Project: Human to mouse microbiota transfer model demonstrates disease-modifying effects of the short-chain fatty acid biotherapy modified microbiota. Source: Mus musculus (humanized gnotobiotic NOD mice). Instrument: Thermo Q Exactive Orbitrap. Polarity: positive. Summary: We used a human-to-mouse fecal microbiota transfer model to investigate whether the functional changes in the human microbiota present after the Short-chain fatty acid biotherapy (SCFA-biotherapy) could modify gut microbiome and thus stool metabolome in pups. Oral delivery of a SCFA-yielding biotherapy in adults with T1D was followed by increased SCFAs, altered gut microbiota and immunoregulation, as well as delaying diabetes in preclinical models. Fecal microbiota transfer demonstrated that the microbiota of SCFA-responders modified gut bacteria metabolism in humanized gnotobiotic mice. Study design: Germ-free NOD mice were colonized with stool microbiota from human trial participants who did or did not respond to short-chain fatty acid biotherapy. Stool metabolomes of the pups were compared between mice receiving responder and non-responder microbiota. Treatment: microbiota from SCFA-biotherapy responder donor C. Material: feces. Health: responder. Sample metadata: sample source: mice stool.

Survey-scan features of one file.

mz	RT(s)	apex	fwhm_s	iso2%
375.216	282	1.9e6	31	-
360.239	282	1.8e6	15	-
318.228	282	1.6e6	6	-
496.305	282	1.4e6	6	-
511.256	282	1.3e6	12	-
414.253	282	1.3e6	11	-
475.251	282	1.1e6	5	-
344.184	282	1.1e6	10	-
423.275	283	2.1e6	8	-
410.163	283	2.0e6	9	-
386.254	283	1.9e6	18	-
397.200	283	1.4e6	7	-
586.343	283	1.2e6	33	-
280.176	283	1.1e6	13	-
249.185	283	1.1e6	6	-
613.283	286	3.9e6	14	-
339.290	286	1.3e6	14	-
241.071	288	1.3e6	12	-
359.280	288	1.2e6	13	-
422.328	288	1.1e6	9	-
374.328	289	5.1e6	14	-
458.372	289	2.9e6	12	-
508.401	289	1.4e6	9	-
177.055	289	1.3e6	14	-
338.277	289	1.3e6	12	-
238.071	289	1.1e6	10	-
431.279	292	1.5e6	14	-
441.202	293	3.4e6	13	-
471.348	293	3.1e6	13	-
439.358	293	2.7e6	14	-
455.352	293	2.6e6	13	-
473.363	293	2.5e6	14	-
357.280	293	2.4e6	14	-
413.175	293	2.2e6	51	-
376.224	293	1.6e6	14	-
474.366	293	1.5e6	11	-
368.218	293	1.3e6	37	-
417.203	293	1.2e6	42	-
666.458	293	1.1e6	12	-
361.177	294	1.2e6	57	-
503.338	294	1.1e6	16	-
341.171	295	4.3e6	54	-
367.210	295	1.5e6	31	-
414.251	295	1.2e6	7	-
424.307	295	3.8e6	32	-
520.366	295	3.1e6	8	-
294.155	295	1.7e6	7	-
404.181	295	1.5e6	19	-
194.118	295	1.5e6	21	-
442.245	295	1.4e6	28	-
589.289	295	1.1e6	8	-
277.129	296	4.9e6	10	-
388.187	296	2.5e6	9	-
191.092	296	2.2e6	10	-
429.236	296	1.8e6	12	-
373.275	296	1.6e6	14	-
343.187	296	1.5e6	24	-
289.178	296	1.5e6	14	-
409.222	296	1.4e6	14	-
398.230	296	1.3e6	16	-
239.165	296	1.3e6	14	-
545.291	296	1.2e6	6	-
350.208	296	1.1e6	9	-
415.188	296	1.1e6	31	-
291.196	297	5.6e6	14	-
362.173	297	3.1e6	12	-
321.145	297	2.8e6	21	-
338.174	297	2.7e6	9	-
349.259	297	2.0e6	10	-
319.166	297	2.0e6	12	-
573.324	297	1.7e6	5	-
448.172	297	1.6e6	9	-
369.227	297	1.6e6	49	-
354.203	297	1.6e6	8	-
373.198	297	1.5e6	17	-
355.265	297	1.5e6	15	-
318.228	297	1.4e6	5	-
316.224	297	1.4e6	7	-
635.341	297	1.4e6	8	-
285.182	297	1.4e6	12	-
379.188	297	1.3e6	44	-
385.222	297	1.3e6	20	-
216.160	297	1.2e6	7	-
438.231	297	1.2e6	5	-
387.238	297	1.2e6	6	-
439.256	297	1.1e6	28	-
87.044	297	1.1e6	14	-
321.182	297	1.1e6	10	-
364.270	298	5.1e6	5	-
541.267	298	4.7e6	8	-
251.165	298	3.1e6	15	-
332.219	298	3.1e6	10	-
405.219	298	2.9e6	5	-
265.155	298	2.3e6	14	-
181.086	298	2.2e6	12	-
343.212	298	2.2e6	9	-
444.260	298	1.8e6	14	-
534.294	298	1.8e6	11	-
328.223	298	1.7e6	15	-
137.096	298	1.7e6	9	-
342.203	298	1.6e6	10	-
300.181	298	1.6e6	14	-
437.194	298	1.5e6	14	-
303.217	298	1.4e6	4	-
392.186	298	1.3e6	21	-
324.193	298	1.3e6	12	-
361.222	298	1.3e6	16	-
304.166	298	1.3e6	5	-
496.306	298	1.3e6	7	-
292.213	298	1.2e6	5	-
348.193	298	1.1e6	9	-
372.214	298	1.1e6	6	-
320.243	298	1.0e6	5	-
397.199	299	5.6e6	6	-
263.140	299	4.7e6	15	-
425.240	299	4.5e6	7	-
332.183	299	4.5e6	9	70
227.129	299	4.3e6	10	-
360.158	299	3.1e6	9	-
410.164	299	2.8e6	5	-
611.267	299	2.6e6	10	-
325.201	299	2.3e6	14	-
255.160	299	1.9e6	17	-
347.161	299	1.9e6	15	-
288.181	299	1.8e6	10	-
219.139	299	1.7e6	13	-
299.161	299	1.6e6	19	-
409.198	299	1.4e6	10	-
257.175	299	1.4e6	17	-
221.154	299	1.4e6	18	-
307.191	299	1.4e6	37	-
275.186	299	1.3e6	15	-
380.219	299	1.2e6	20	-
532.296	299	1.1e6	7	-
245.139	300	4.7e6	11	-
452.240	300	4.3e6	7	-
336.193	300	3.3e6	6	-
415.219	300	2.9e6	9	-
325.176	300	2.6e6	13	-
365.171	300	2.3e6	29	-
444.213	300	2.2e6	10	-
423.224	300	2.2e6	8	-
307.166	300	1.9e6	10	-
328.188	300	1.8e6	17	-
424.208	300	1.7e6	20	-
244.202	300	1.7e6	9	-
442.200	300	1.6e6	10	-
366.203	300	1.6e6	13	-
357.205	300	1.5e6	16	-
273.170	300	1.5e6	17	-
237.149	300	1.2e6	44	-
376.233	300	1.2e6	10	-
273.184	300	1.2e6	13	-
247.131	300	1.2e6	57	-
283.154	300	1.2e6	20	-
410.226	300	1.2e6	33	-
417.172	300	1.2e6	8	-
281.176	300	1.1e6	9	-
317.172	300	1.1e6	9	-
271.167	300	1.1e6	10	-
326.173	301	5.2e6	20	-
467.251	301	4.9e6	8	-
389.205	301	4.5e6	10	-
425.192	301	4.1e6	15	-
378.249	301	4.0e6	8	-
395.181	301	4.0e6	18	-
344.183	301	3.3e6	12	-
296.162	301	2.9e6	22	-
337.177	301	2.6e6	15	-
302.209	301	2.4e6	9	-
345.228	301	2.4e6	16	-
479.251	301	2.2e6	7	-
356.190	301	2.1e6	20	-
322.178	301	2.1e6	15	-
359.228	301	2.0e6	13	-
400.270	301	1.7e6	21	-
470.228	301	1.7e6	12	-
367.187	301	1.7e6	19	-
349.177	301	1.7e6	26	-
275.161	301	1.6e6	15	-
378.170	301	1.5e6	15	-
362.193	301	1.5e6	6	-
465.234	301	1.4e6	6	-
360.193	301	1.4e6	12	-
607.309	301	1.4e6	10	-
310.178	301	1.4e6	7	-
303.136	301	1.4e6	15	-
495.247	301	1.3e6	10	-
420.213	301	1.3e6	8	-
329.114	301	1.3e6	34	-
450.177	301	1.3e6	20	-
432.215	301	1.3e6	12	-
451.211	301	1.2e6	9	-
460.255	301	1.2e6	8	-
479.215	302	4.1e6	20	-
358.199	302	3.7e6	17	-
209.118	302	3.3e6	13	-
389.171	302	2.7e6	18	-
401.204	302	2.2e6	7	-
280.177	302	2.1e6	11	-
380.265	302	2.1e6	9	-
416.172	302	1.8e6	22	-
363.238	302	1.7e6	17	-
348.158	302	1.7e6	18	-
442.166	302	1.6e6	25	-
445.232	302	1.4e6	7	-
249.149	302	1.4e6	15	-
578.282	302	1.2e6	10	-
290.197	302	1.2e6	25	-
518.262	303	2.9e6	25	-
340.188	303	2.5e6	12	-
293.150	303	2.0e6	18	-
383.192	303	1.9e6	23	-
306.192	303	1.5e6	9	-
407.183	303	1.3e6	23	-
412.210	303	1.2e6	33	-
345.146	303	1.1e6	28	-
267.160	303	1.1e6	56	-
318.167	304	3.2e6	16	-
431.215	304	2.4e6	13	-
334.129	304	2.1e6	25	-
320.113	304	1.8e6	35	-
298.178	304	1.5e6	8	-
291.146	304	1.4e6	15	-
230.085	304	1.4e6	15	-
253.144	304	1.4e6	37	-
318.204	304	1.1e6	7	-
245.175	304	1.1e6	25	-
269.151	305	4.1e6	17	-
320.162	305	2.5e6	15	-
375.189	305	2.5e6	6	-
395.301	305	2.4e6	15	-
408.213	305	2.2e6	25	-
312.158	305	2.2e6	28	-
423.179	305	1.9e6	22	-
363.156	305	1.9e6	52	-
307.129	305	1.8e6	37	-
333.145	305	1.8e6	13	-
274.108	305	1.7e6	15	-
379.152	305	1.7e6	24	-
361.141	305	1.7e6	35	-
314.173	305	1.4e6	21	-
345.213	305	1.3e6	24	-
256.176	305	1.3e6	12	-
426.197	305	1.3e6	12	-
409.164	305	1.2e6	43	-
480.218	305	1.1e6	16	-
390.174	305	1.1e6	5	-
400.139	305	4.8e6	24	-
229.155	305	3.7e6	75	-
325.139	305	3.7e6	21	-
273.124	305	2.4e6	15	-
337.139	305	2.4e6	31	-
335.125	305	1.8e6	9	-
381.166	305	1.6e6	36	-
338.139	305	1.6e6	49	-
290.102	305	1.3e6	19	-
271.154	305	1.2e6	37	-
254.139	305	1.1e6	22	-
222.113	306	3.5e6	17	-
300.157	306	2.5e6	24	-
309.158	306	2.1e6	22	-
241.144	306	1.5e6	25	-
421.209	306	1.5e6	33	-
242.114	306	1.4e6	14	-
405.169	306	1.4e6	32	-
232.098	306	1.3e6	29	-
244.155	306	1.3e6	21	-
247.154	306	1.2e6	25	-
223.133	306	1.1e6	14	-
225.149	306	1.1e6	14	-
435.183	306	1.1e6	12	-
239.139	307	4.9e6	26	-
306.133	307	2.9e6	33	-
231.123	307	2.4e6	22	-
249.126	307	1.6e6	19	-
346.129	307	1.3e6	41	-
240.069	308	1.8e6	17	-
261.145	308	1.7e6	32	-
332.150	308	1.6e6	28	-
394.150	308	1.5e6	30	-
309.182	308	1.4e6	27	-
375.156	308	1.3e6	44	-
246.124	308	1.2e6	20	-
413.203	308	1.2e6	18	-
330.203	308	1.1e6	10	-
210.113	309	5.4e6	35	-
353.170	309	2.8e6	39	-
125.036	309	2.4e6	15	-
266.139	309	2.3e6	35	-
212.128	309	1.3e6	25	-
276.181	310	4.1e6	24	-
366.155	310	1.9e6	25	-
306.149	311	3.3e6	21	-
266.161	311	1.6e6	23	-
287.186	311	1.4e6	23	-
506.281	311	1.3e6	22	-
251.139	311	1.2e6	35	-
306.098	311	1.1e6	31	-
229.182	311	1.1e6	26	-
305.150	312	1.6e6	38	-
281.114	312	1.1e6	10	-
338.175	312	1.1e6	5	-
380.134	313	4.5e6	39	-
336.143	313	3.3e6	26	-
232.155	313	1.9e6	25	-
305.114	313	1.1e6	49	-
391.153	313	1.1e6	18	-
212.150	313	1.1e6	23	-
330.168	313	1.1e6	21	-
304.212	314	4.9e6	17	-
377.267	314	1.2e6	19	-
239.075	314	1.2e6	32	-
272.161	314	1.2e6	15	-
397.205	315	1.4e6	7	-
344.130	315	1.3e6	39	-
326.208	315	1.1e6	28	-
658.199	315	2.5e6	32	-
283.128	315	2.1e6	25	-
339.155	315	1.9e6	20	-
448.222	315	1.4e6	20	-
215.140	315	1.1e6	39	-
240.087	316	2.3e6	72	-
367.150	316	2.2e6	29	-
310.275	316	1.9e6	49	-
427.220	316	1.5e6	24	-
323.137	316	1.1e6	13	-
377.170	317	3.2e6	34	-
206.085	317	2.6e6	35	-
267.134	317	2.5e6	74	-
285.146	317	1.5e6	39	-
188.129	318	3.8e6	32	-
308.149	318	1.8e6	31	-
329.172	318	1.8e6	35	-
394.198	318	1.6e6	48	-
228.196	318	1.4e6	24	-
373.142	318	1.2e6	35	-
245.150	318	1.2e6	74	-
217.155	319	3.2e6	28	-
377.193	319	3.2e6	21	-
323.160	319	3.0e6	41	-
327.154	319	2.9e6	35	-
133.101	319	1.9e6	37	-
299.173	319	1.4e6	28	-
312.193	319	1.2e6	28	-
349.175	319	1.1e6	25	-
298.164	319	1.1e6	58	-
556.156	320	1.8e6	25	-
155.071	320	1.3e6	24	-
295.166	321	4.0e6	42	-
335.161	321	3.1e6	52	-
301.140	321	1.2e6	40	-
373.174	322	1.3e6	32	-
324.158	323	4.2e6	20	-
371.193	323	1.3e6	19	-
424.208	323	1.1e6	5	-
313.140	325	1.2e6	36	-
265.118	325	1.8e6	92	-
365.141	325	1.3e6	19	-
316.153	326	1.5e6	38	-
105.055	327	3.0e6	65	-
391.155	329	1.3e6	10	-
378.172	329	1.1e6	11	-
309.087	330	5.2e6	55	-
121.065	330	2.3e6	79	-
304.118	330	1.3e6	31	-
271.113	330	1.1e6	36	-
453.235	330	1.0e6	26	-
283.088	331	1.5e6	25	-
624.448	331	1.2e6	54	-
270.134	332	1.7e6	77	-
217.108	333	1.5e6	55	-
423.363	335	2.1e6	48	-
254.114	335	1.4e6	35	-
442.377	337	3.9e6	48	-
459.381	337	1.6e6	43	-
506.385	337	1.2e6	49	-
104.071	338	1.5e6	26	-
416.172	338	1.1e6	34	-
439.358	341	3.8e6	53	-
456.356	341	1.7e6	57	-
475.378	341	1.7e6	52	-
458.372	342	4.6e6	47	-
265.097	343	1.7e6	52	-
171.066	344	1.5e6	36	-
138.092	345	1.4e6	45	-
473.363	345	5.1e6	60	-
455.353	345	3.9e6	56	-
508.401	345	2.6e6	56	-
491.374	346	4.2e6	58	-
427.325	346	2.0e6	12	-
340.260	346	1.4e6	24	-
437.342	346	1.4e6	38	-
431.277	346	1.4e6	7	-
391.285	346	1.1e6	8	-
440.361	348	1.4e6	30	-
492.376	349	1.5e6	48	-
453.342	349	1.2e6	15	-
407.183	349	1.0e6	24	-
231.171	350	5.1e6	12	-
